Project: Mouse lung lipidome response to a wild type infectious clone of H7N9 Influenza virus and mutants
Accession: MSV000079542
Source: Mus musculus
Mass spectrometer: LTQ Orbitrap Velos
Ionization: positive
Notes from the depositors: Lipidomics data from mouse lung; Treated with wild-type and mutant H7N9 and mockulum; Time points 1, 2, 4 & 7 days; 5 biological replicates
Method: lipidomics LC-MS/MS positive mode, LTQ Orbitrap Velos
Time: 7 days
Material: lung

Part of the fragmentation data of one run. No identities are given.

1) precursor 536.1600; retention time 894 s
DOMINANT (> 33 %): m/z 149.0450	281.0515	299.0622	415.0373
INTERMEDIATE (8–33 %): m/z 167.0557	184.0734	221.0844	223.0638	341.0185	344.9767	359.0292
MINOR (≤ 8 %): m/z 100.1125	147.0658	225.0431	239.0947	283.0309	326.9661	355.0692	399.0076

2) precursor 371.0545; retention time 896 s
DOMINANT (> 33 %): m/z 328.9662	355.0273
INTERMEDIATE (8–33 %): m/z 128.9912	146.9538	194.9595	259.1276	353.1448
MINOR (≤ 8 %): m/z 111.0220	203.1192	241.1261	253.0654	268.2360	268.8845	294.9619	301.2457	311.0644	325.1691	326.1546	329.7945

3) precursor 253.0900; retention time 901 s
DOMINANT (> 33 %): m/z 195.0762	211.0206	235.1767
INTERMEDIATE (8–33 %): m/z 193.0995	197.2290	207.2346	217.1728
MINOR (≤ 8 %): m/z 109.0091	111.1375	127.1692	135.1157	137.1231	141.1494	147.0942	151.1693	165.0603	169.1364	177.1122	183.2268	212.0391	225.1734	235.9377

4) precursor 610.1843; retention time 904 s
DOMINANT (> 33 %): m/z 355.0698
INTERMEDIATE (8–33 %): m/z 149.0448	184.0732	221.0842	239.0947	281.0514	285.0096	299.0619	400.9845	415.0364
MINOR (≤ 8 %): m/z 167.0550	223.0644	225.0428	266.9989	268.9778	326.9655	344.9759	359.0294	373.0810	418.9955	425.3281	489.0556

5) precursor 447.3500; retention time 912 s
DOMINANT (> 33 %): m/z 141.0784	269.2228	289.0706	389.3693	391.1735	431.0739
INTERMEDIATE (8–33 %): m/z 99.1365	121.0783	148.9879	157.0709	163.1766	175.1398	185.2266	243.2427	245.2575	259.2275	287.2993	291.2889	305.2078	307.1857	319.2415	429.4590

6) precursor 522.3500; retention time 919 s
DOMINANT (> 33 %): m/z 104.1071	184.0733	185.0770	522.3458
INTERMEDIATE (8–33 %): m/z 105.1105	186.0777	504.3348
MINOR (≤ 8 %): m/z 106.1107	258.1078	339.2803

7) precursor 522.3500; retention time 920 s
DOMINANT (> 33 %): m/z 504.3778
INTERMEDIATE (8–33 %): m/z 184.0346	185.0568	503.3699
MINOR (≤ 8 %): m/z 186.1103	502.5703	505.3040

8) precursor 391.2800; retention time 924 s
DOMINANT (> 33 %): m/z 149.0233
INTERMEDIATE (8–33 %): m/z 167.0337	223.0515	335.0449
MINOR (≤ 8 %): m/z 98.9765	123.0833	133.0685	177.0306	188.0769	194.9330	215.7467	221.8891	241.0603	279.1145	280.2003	297.1260	376.4192

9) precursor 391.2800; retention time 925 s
DOMINANT (> 33 %): m/z 113.1216	148.9377	279.1033
INTERMEDIATE (8–33 %): m/z 166.9317	261.0472	334.9906
MINOR (≤ 8 %): m/z 222.9354	259.8611	335.9447	346.3725	373.2102	374.0218

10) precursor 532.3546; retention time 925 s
DOMINANT (> 33 %): m/z 375.1723
INTERMEDIATE (8–33 %): m/z 319.1095	431.2348
MINOR (≤ 8 %): m/z 487.2975

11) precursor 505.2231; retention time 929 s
DOMINANT (> 33 %): m/z 487.3425	488.2807
INTERMEDIATE (8–33 %): m/z 445.2743
MINOR (≤ 8 %): m/z 283.1600	328.9314	362.3268	363.3208	364.2574	417.2171	442.2775	444.2788	446.2524	447.2505	449.3610	459.3665	460.2799	462.2985	463.4562	475.4483	485.3367	486.4190	489.8933

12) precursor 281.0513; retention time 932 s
DOMINANT (> 33 %): m/z 263.1933
INTERMEDIATE (8–33 %): m/z 221.1510	235.1345	245.1547
MINOR (≤ 8 %): m/z 105.0691	109.1008	123.0566	133.1459	139.0518	151.0582	153.1329	169.1132	179.1122	183.1410	207.1040	211.2124	223.1099	237.1436	239.1505	240.0633	262.2867	264.2500

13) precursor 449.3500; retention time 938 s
DOMINANT (> 33 %): m/z 242.9510	270.2476	305.1288	337.0810	389.3173	390.3735	393.0344	431.2617
INTERMEDIATE (8–33 %): m/z 121.0546	147.0538	157.0487	177.1689	185.1221	186.2253	245.3099	246.2595	288.2129	306.3076	313.2530	320.1939	404.1498	433.1339

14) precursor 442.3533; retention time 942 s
DOMINANT (> 33 %): m/z 397.2851	442.3504
INTERMEDIATE (8–33 %): m/z 242.0878	271.1599	379.2379	383.2581	424.2896	425.3430
MINOR (≤ 8 %): m/z 109.0998	125.1095	145.0104	221.2436	245.2733	263.1850	270.1511	283.3354	316.1980	365.2757	382.3090	396.3530	398.0746	426.2243

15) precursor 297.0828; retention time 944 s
DOMINANT (> 33 %): m/z 279.1582	281.0446
INTERMEDIATE (8–33 %): m/z 261.2190
MINOR (≤ 8 %): m/z 113.1156	137.1040	149.0959	151.0988	153.1271	165.1925	183.1211	213.1891	219.2049	233.0664	237.1096	239.2125	240.9543	243.2667	251.1834	255.1690	255.9225	280.2426	281.9217

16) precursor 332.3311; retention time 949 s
DOMINANT (> 33 %): m/z 119.0536	212.1940
INTERMEDIATE (8–33 %): m/z 214.1840	287.0786	290.2117	315.0972
MINOR (≤ 8 %): m/z 91.1112	117.0504	136.0876	169.1364	199.0858	214.9366	240.2903	251.1370	268.2952	269.1723	272.2578	274.1528	296.1810	314.1566

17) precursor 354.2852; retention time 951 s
DOMINANT (> 33 %): m/z 103.0889	175.0922	337.2694
MINOR (≤ 8 %): m/z 119.0442	255.1698	267.0836	291.1967	309.2043

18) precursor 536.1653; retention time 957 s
DOMINANT (> 33 %): m/z 149.0449	281.0514	299.0620	415.0367
INTERMEDIATE (8–33 %): m/z 167.0555	184.0733	221.0843	223.0633	341.0174	344.9766	359.0287
MINOR (≤ 8 %): m/z 100.1127	104.1071	147.0656	225.0432	239.0953	283.0286	326.9659	355.0692	503.1057

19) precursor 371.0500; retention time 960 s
DOMINANT (> 33 %): m/z 259.1213	328.9315	353.0609	355.0652
INTERMEDIATE (8–33 %): m/z 129.0265	146.9979	195.0194	241.1043	295.0609	310.8042	326.2010
MINOR (≤ 8 %): m/z 203.1342	237.1280	260.0271	286.9770	308.0007	313.0504	325.1833	329.7802	339.1540	354.3367	355.8349

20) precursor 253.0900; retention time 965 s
DOMINANT (> 33 %): m/z 194.9649	211.0125	235.1681
INTERMEDIATE (8–33 %): m/z 193.1187	207.2603	217.1969
MINOR (≤ 8 %): m/z 97.1282	109.1500	113.1352	123.1293	135.1399	137.0476	141.0502	147.1369	151.1371	165.0298	169.1285	175.1337	177.1173	181.2092	211.9367	236.1708

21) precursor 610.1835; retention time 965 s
DOMINANT (> 33 %): m/z 355.0698
INTERMEDIATE (8–33 %): m/z 149.0449	184.0732	221.0842	239.0950	281.0513	285.0096	299.0618	400.9847
MINOR (≤ 8 %): m/z 167.0555	225.0433	266.9993	268.9789	341.0181	344.9765	359.0296	373.0792	415.0367	418.9949	425.3276	481.1750	489.0564

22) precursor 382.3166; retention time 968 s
DOMINANT (> 33 %): m/z 103.0248	175.0779
INTERMEDIATE (8–33 %): m/z 319.1693	337.3217	364.3629	365.1856
MINOR (≤ 8 %): m/z 103.8866	169.0619	184.2143	211.1256	222.2278	241.1259	295.1887	298.3405	304.3410	322.1323	323.2212	324.1776	326.3352	327.1319	340.9597	347.3387

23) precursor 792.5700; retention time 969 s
DOMINANT (> 33 %): m/z 607.6194
INTERMEDIATE (8–33 %): m/z 605.6044	606.6305
MINOR (≤ 8 %): m/z 608.5514	651.7245	742.5117	774.5544	775.4624

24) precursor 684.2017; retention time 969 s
DOMINANT (> 33 %): m/z 221.0843	225.0427	341.0179	355.0698	359.0287
INTERMEDIATE (8–33 %): m/z 149.0450	167.0556	184.0729	239.0944	281.0517	285.0100	299.0619	400.9842	429.0882
MINOR (≤ 8 %): m/z 223.0632	227.0199	266.9984	295.1014	324.9857	342.9980	418.9993	475.0045

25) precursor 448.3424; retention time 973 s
DOMINANT (> 33 %): m/z 403.2385
INTERMEDIATE (8–33 %): m/z 141.1385	203.1684	269.3018	290.1293	305.2887	385.2690	389.4229	430.3125	431.2236	432.2347
MINOR (≤ 8 %): m/z 121.0251	157.0512	161.1252	163.1636	177.1737	185.1010	213.1751	289.2545	307.3099	329.2657	439.9017

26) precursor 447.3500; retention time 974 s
DOMINANT (> 33 %): m/z 149.0236	259.0129	361.0262
INTERMEDIATE (8–33 %): m/z 100.1173	129.0601	138.1567	215.9900	268.9542	330.8939	335.0427	391.1071

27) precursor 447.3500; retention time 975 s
DOMINANT (> 33 %): m/z 141.0428	289.0869	431.0787
INTERMEDIATE (8–33 %): m/z 99.0739	183.0075	307.1201	389.2097	391.1716	402.3546	429.3336	430.3519
MINOR (≤ 8 %): m/z 149.1048	245.2834	269.2516	279.1680	335.2065	343.0894	384.3032	387.0632	391.9992	401.3646	428.7111

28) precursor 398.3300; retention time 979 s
DOMINANT (> 33 %): m/z 339.2631	353.1128
INTERMEDIATE (8–33 %): m/z 84.9818	227.1412	237.2720	271.1415	272.2180	299.1702	335.2187	340.2846	380.3273	381.3207
MINOR (≤ 8 %): m/z 144.0706	199.0265	238.1370	241.2185	255.2585	299.9895	321.1105	338.3554	341.1321	370.3385

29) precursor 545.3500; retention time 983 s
DOMINANT (> 33 %): m/z 104.1071	184.0732
INTERMEDIATE (8–33 %): m/z 185.0770
MINOR (≤ 8 %): m/z 105.1104	124.9997	187.0206	188.9892	223.0169	367.8469	404.9525	443.0780	444.0805	500.1442	527.3317

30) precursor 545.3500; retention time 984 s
DOMINANT (> 33 %): m/z 500.2685	527.3737
INTERMEDIATE (8–33 %): m/z 184.0091	485.2496	499.1817	501.1600	528.3220
MINOR (≤ 8 %): m/z 125.0143	185.0296	343.2722	360.2903	373.2523	447.4040	457.2970	469.4032	473.5529	474.3356	482.1672	487.3634	491.2052	512.4208	513.2215
